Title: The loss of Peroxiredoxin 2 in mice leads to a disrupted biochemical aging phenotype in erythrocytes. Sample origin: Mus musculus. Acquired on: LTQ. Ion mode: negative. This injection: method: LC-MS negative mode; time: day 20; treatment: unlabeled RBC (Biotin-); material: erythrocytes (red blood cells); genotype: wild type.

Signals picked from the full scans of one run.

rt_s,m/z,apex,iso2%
374,820.2,3.2e4,-
374,833.6,6.2e4,-
374,165.1,3.9e4,-
374,185.1,3.2e4,-
374,831.0,2.3e4,-
374,817.5,1.5e4,-
374,794.3,1.3e4,-
375,831.7,1.2e5,-
376,409.4,1.2e5,8
376,764.5,3.1e4,25
378,159.1,3.6e4,-
378,145.0,1.6e5,-
378,228.9,2.9e4,-
381,134.2,1.4e4,-
382,133.2,6.6e4,-
382,254.4,1.6e5,-
383,213.2,4.5e5,2
384,190.3,8.5e4,-
384,189.3,2.0e4,-
385,158.3,4.2e4,-
